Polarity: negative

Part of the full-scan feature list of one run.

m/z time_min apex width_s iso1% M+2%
142.883 13.72 1.3e1 17 - -
344.853 13.72 1.0e1 5 - -
309.183 13.72 9.1e0 7 - -
132.866 13.72 3.0e0 10 - -
112.983 13.74 1.8e1 7 - -
202.891 13.74 8.1e0 22 - -
113.924 13.74 8.1e0 15 - -
146.930 13.74 5.1e0 5 - -
156.893 13.76 1.8e1 19 - -
381.237 13.76 7.7e0 10 - -
243.806 13.77 3.0e0 8 - -
161.895 13.79 2.1e1 18 - -
163.890 13.79 4.1e0 14 - -
198.896 13.81 9.1e0 13 - -
159.895 13.83 2.1e1 20 - -
201.890 13.84 1.2e1 10 - -
118.923 13.84 1.1e1 7 - -
158.889 13.86 1.9e1 6 - -
244.866 13.86 8.1e0 6 - -
178.841 13.88 1.7e1 7 - -
220.829 13.88 3.0e0 9 - -
457.793 13.89 3.0e0 6 - -
353.204 13.91 1.0e1 8 - -
297.241 13.91 6.1e0 13 - -
259.819 13.93 8.1e0 7 - -
102.933 13.94 1.2e1 16 - -
325.180 13.94 1.0e1 12 - -
101.967 13.96 9.8e0 13 - -
138.890 13.96 5.1e0 16 - -
114.935 13.98 1.1e1 13 - -
199.850 13.98 6.1e0 12 - -
167.871 13.98 4.1e0 9 - -
158.893 14.00 1.8e1 10 - -
174.869 14.00 1.5e1 10 - -
486.293 14.00 5.1e0 12 - -
159.891 14.01 2.3e1 16 - -
180.841 14.01 7.1e0 11 - -
238.873 14.03 8.1e0 5 - -
140.898 14.05 1.0e1 10 - -
101.927 14.06 6.1e0 13 - -
154.940 14.06 5.3e0 9 - -
145.970 14.06 5.1e0 8 - -
161.891 14.08 1.6e1 18 - -
137.008 14.08 8.1e0 17 - -
178.838 14.08 6.1e0 5 - -
123.903 14.10 9.1e0 22 - -
485.281 14.11 1.9e1 6 - -
125.900 14.11 4.8e0 7 - -
1009.326 14.15 6.1e0 4 - -
293.175 14.18 9.1e0 15 - -
125.931 14.20 8.1e0 6 - -
167.968 14.20 6.1e0 8 - -
216.855 14.20 5.1e0 10 - -
926.226 14.22 1.0e1 10 - -
144.887 14.25 2.4e1 26 - -
159.895 14.25 1.9e1 15 - -
161.893 14.25 1.8e1 13 - -
199.850 14.25 1.1e1 10 - -
143.895 14.25 1.0e1 15 - -
113.928 14.25 9.1e0 19 - -
182.987 14.25 6.1e0 11 - -
145.970 14.25 5.1e0 7 - -
125.926 14.27 1.1e1 16 - -
118.929 14.28 1.1e1 9 - -
101.931 14.28 1.0e1 6 - -
260.822 14.28 9.1e0 15 - -
148.901 14.28 8.1e0 7 - -
174.864 14.30 1.4e1 11 - -
373.147 14.34 6.1e0 6 - -
485.290 14.35 1.8e1 20 - -
270.861 14.35 4.1e0 13 - -
134.895 14.37 1.7e1 35 - -
146.879 14.37 5.1e0 7 - -
158.894 14.39 1.9e1 8 - -
102.936 14.40 9.1e0 12 - -
134.867 14.42 6.9e0 10 - -
113.924 14.42 6.1e0 8 - -
156.890 14.44 1.9e1 11 - -
137.008 14.44 6.1e0 11 - -
164.892 14.49 1.5e1 8 - -
713.178 14.52 1.9e1 21 - -
299.258 14.52 7.1e0 11 - -
148.901 14.52 6.1e0 7 - -
486.299 14.54 1.0e1 6 - -
125.904 14.56 5.5e0 6 - -
142.886 14.57 2.0e1 17 - -
136.892 14.59 1.1e1 14 - -
167.883 14.59 1.0e1 7 - -
140.899 14.59 7.1e0 5 - -
154.945 14.59 6.1e0 8 - -
176.889 14.59 5.2e0 6 - -
353.207 14.61 1.7e1 9 35 -
118.925 14.62 1.2e1 23 - -
169.873 14.64 7.1e0 8 - -
101.968 14.64 4.1e0 5 - -
486.287 14.66 1.0e1 5 - -
180.940 14.66 7.1e0 9 - -
123.898 14.66 6.7e0 15 - -
132.866 14.68 5.3e0 5 - -
122.967 14.71 1.6e1 11 - -
125.898 14.71 7.1e0 5 - -
443.296 14.73 7.3e0 7 - -
161.891 14.74 2.1e1 17 - -
134.893 14.74 1.8e1 13 - -
154.948 14.74 5.1e0 6 - -
302.781 14.74 4.1e0 6 - -
125.932 14.76 1.1e1 15 - -
143.898 14.76 9.1e0 5 - -
246.860 14.76 6.1e0 7 - -
174.861 14.78 1.5e1 22 - -
238.867 14.78 1.2e1 13 - -
113.923 14.78 1.0e1 8 - -
101.969 14.79 5.1e0 10 - -
113.929 14.81 1.4e1 10 - -
146.901 14.83 1.7e1 6 - -
244.862 14.83 1.3e1 10 - -
267.779 14.83 8.6e0 4 - -
134.896 14.85 2.0e1 21 - -
180.941 14.85 1.4e1 7 - -
200.853 14.85 1.0e1 6 - -
202.894 14.85 7.1e0 8 - -
167.882 14.86 1.2e1 13 - -
926.254 14.86 1.1e1 15 - -
148.898 14.86 9.1e0 16 - -
236.873 14.86 6.1e0 11 - -
156.894 14.90 2.2e1 31 - -
142.890 14.90 1.6e1 13 - -
200.859 14.90 1.5e1 9 - -
142.942 14.90 6.1e0 7 - -
144.894 14.91 2.0e1 10 - -
180.943 14.93 1.3e1 7 - -
485.277 14.95 2.0e1 7 - -
143.900 14.95 1.3e1 6 - -
325.184 14.96 1.6e1 4 - -
154.948 14.96 1.1e1 9 - -
127.931 14.96 6.6e0 8 - -
305.777 14.96 6.1e0 10 - -
122.972 14.98 1.7e1 11 - -
256.817 14.98 1.6e1 20 - -
174.863 14.98 1.2e1 15 - -
190.889 14.98 7.1e0 10 - -
696.620 14.98 5.1e0 10 - -
293.178 15.00 1.5e1 11 - -
182.991 15.00 6.1e0 13 - -
237.862 15.00 5.1e0 9 - -
180.856 15.02 1.2e1 7 - -
158.942 15.02 9.1e0 13 - -
302.787 15.03 1.2e1 7 - -
433.337 15.03 1.2e1 7 - -
125.900 15.03 1.1e1 16 - -
471.156 15.03 6.1e0 13 - -
196.905 15.03 5.1e0 6 - -
199.852 15.05 2.0e1 5 - -
242.867 15.05 1.4e1 17 - -
282.791 15.05 9.8e0 7 - -
192.888 15.05 5.1e0 6 - -
200.894 15.07 1.9e1 8 - -
926.238 15.07 1.9e1 6 - -
262.821 15.08 2.0e1 11 - -
158.892 15.10 2.5e1 26 - -
260.821 15.10 2.1e1 6 - -
178.843 15.10 2.1e1 14 - -
808.510 15.10 8.1e0 6 - -
148.902 15.12 1.6e1 8 - -
188.887 15.12 1.5e1 14 - -
136.887 15.12 1.2e1 13 - -
927.215 15.12 7.1e0 8 - -
118.923 15.13 1.7e1 7 - -
1001.255 15.13 8.1e0 13 - -
136.896 15.13 8.1e0 17 - -
101.934 15.15 1.9e1 12 - -
234.872 15.17 1.1e1 14 - -
102.933 15.17 1.0e1 33 - -
196.903 15.19 7.1e0 6 - -
199.853 15.20 2.0e1 8 - -
240.871 15.20 1.8e1 11 - -
637.145 15.22 1.7e1 12 - -
122.968 15.22 1.1e1 10 - -
158.938 15.22 5.6e0 6 - -
258.815 15.24 1.6e1 11 - -
187.887 15.24 9.1e0 5 - -
171.878 15.24 8.1e0 8 - -
132.926 15.24 8.1e0 14 - -
259.817 15.25 1.9e1 4 - -
198.896 15.25 1.3e1 6 - -
216.854 15.27 1.3e1 7 - -
242.825 15.27 6.8e0 6 - -
353.202 15.29 2.2e1 13 - -
221.799 15.29 8.1e0 9 - -
125.926 15.30 1.4e1 7 - -
145.901 15.30 1.2e1 6 - -
242.869 15.30 1.2e1 8 - -
305.781 15.30 7.1e0 8 - -
304.778 15.30 7.1e0 9 - -
262.818 15.32 2.2e1 17 - -
238.867 15.34 1.5e1 7 - -
222.857 15.34 9.1e0 9 - -
143.897 15.36 1.9e1 27 - -
214.833 15.37 1.0e1 12 - -
122.969 15.39 1.2e1 6 - -
